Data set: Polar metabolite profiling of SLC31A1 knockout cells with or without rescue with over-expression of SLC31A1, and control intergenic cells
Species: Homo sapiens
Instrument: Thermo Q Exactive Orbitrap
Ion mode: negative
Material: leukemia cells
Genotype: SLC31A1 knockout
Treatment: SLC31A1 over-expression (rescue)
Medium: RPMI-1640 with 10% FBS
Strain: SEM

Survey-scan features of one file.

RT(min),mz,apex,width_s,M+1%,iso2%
9.99,245.030,3.9e5,15,-,-
9.99,243.028,3.6e5,10,-,-
10.01,334.126,3.7e5,12,-,-
10.02,137.041,4.1e6,13,-,-
10.02,250.057,2.4e6,16,10,5
10.02,481.040,1.2e6,11,29,-
10.02,300.049,1.2e6,12,-,-
10.02,272.041,6.0e5,24,-,-
10.02,335.062,5.8e5,11,-,-
10.02,430.998,5.5e5,7,-,-
10.02,361.058,4.5e5,7,-,-
10.02,352.057,4.4e5,25,-,-
10.02,184.025,3.7e5,16,-,-
10.02,261.025,3.6e5,19,-,-
10.02,278.052,3.4e5,5,-,-
10.02,168.984,3.3e5,62,-,-
10.04,277.057,2.2e6,20,13,-
10.04,353.054,1.8e6,23,-,-
10.04,362.054,1.2e6,9,-,-
10.04,507.063,8.3e5,13,-,-
10.05,202.036,1.4e6,13,-,-
10.05,153.990,4.8e5,13,-,-
10.05,197.977,4.7e5,34,-,-
10.05,160.061,4.3e5,11,-,-
10.05,153.991,4.1e5,19,-,-
10.05,215.020,3.4e5,22,-,-
10.05,138.986,3.4e5,21,-,-
10.06,354.073,3.3e5,10,-,-
10.07,75.009,3.8e6,13,-,-
10.07,224.024,1.8e6,8,-,-
10.07,525.038,1.5e6,13,25,12
10.07,307.065,1.2e6,14,-,-
10.07,251.024,9.5e5,7,-,-
10.07,172.010,8.6e5,13,-,-
10.07,126.020,4.4e5,56,-,-
10.07,112.999,4.2e5,32,-,-
10.07,508.054,4.1e5,11,16,-
10.07,212.020,4.1e5,18,-,-
10.07,309.040,3.5e5,11,-,-
10.07,409.976,3.2e5,42,-,-
10.07,377.086,3.2e5,24,-,-
10.09,343.995,3.7e6,14,13,-
10.09,371.019,4.4e5,8,-,-
10.10,398.019,1.3e6,14,19,-
10.10,602.981,1.1e6,10,26,13
10.10,98.025,1.0e6,46,-,-
10.10,271.932,7.3e5,10,19,-
10.10,503.094,6.9e5,11,-,-
10.10,371.064,5.6e5,29,-,-
10.10,275.041,4.6e5,27,-,-
10.10,326.962,4.2e5,10,-,-
10.10,209.013,3.5e5,13,-,-
10.10,435.078,3.2e5,13,-,-
10.12,502.024,1.2e6,14,-,-
10.12,675.070,1.1e6,8,22,11
10.12,363.034,1.6e6,8,13,-
10.12,343.020,1.4e6,8,9,-
10.12,259.057,8.1e5,13,12,18
10.12,274.057,5.7e5,25,-,-
10.12,197.976,5.4e5,6,-,-
10.12,346.056,4.8e5,14,-,-
10.12,248.984,4.7e5,10,-,-
10.12,154.003,3.5e5,13,-,-
10.12,192.988,3.5e5,11,-,-
10.12,154.996,3.4e5,13,-,-
10.12,139.015,3.4e5,40,-,-
10.12,212.963,3.2e5,11,-,-
10.14,566.980,1.5e6,10,19,7
10.14,513.123,4.9e5,10,-,-
10.14,268.937,4.4e5,10,-,-
10.14,347.003,3.4e5,13,-,-
10.15,494.891,2.4e6,33,32,10
10.15,341.109,2.0e6,13,-,-
10.15,364.070,7.4e5,11,-,-
10.15,447.992,4.7e5,15,47,22
10.15,222.034,4.5e5,12,-,-
10.15,348.909,4.1e5,8,-,-
10.15,144.030,4.0e5,37,-,-
10.15,143.916,3.4e5,22,-,-
10.15,125.024,3.4e5,11,-,-
10.15,259.022,3.3e5,11,-,-
10.17,466.003,7.3e5,14,32,-
10.18,790.938,9.4e5,56,38,-
10.18,192.911,4.2e5,30,-,-
10.18,196.903,3.7e5,27,-,-
10.20,448.005,3.7e5,12,-,-
10.20,446.034,3.2e5,12,41,-
10.20,195.906,1.4e6,29,-,-
10.20,108.004,1.2e6,37,-,-
10.20,197.977,6.0e5,13,-,-
10.20,337.106,5.7e5,8,-,-
10.20,248.078,4.6e5,12,-,-
10.20,136.994,4.1e5,110,-,-
10.20,110.991,4.0e5,56,-,-
10.20,277.964,3.6e5,18,-,-
10.20,135.895,3.4e5,43,-,-
10.22,487.101,3.6e5,10,-,-
10.23,129.039,2.1e6,56,-,-
10.23,277.931,1.2e6,18,-,-
10.23,222.008,7.8e5,10,-,-
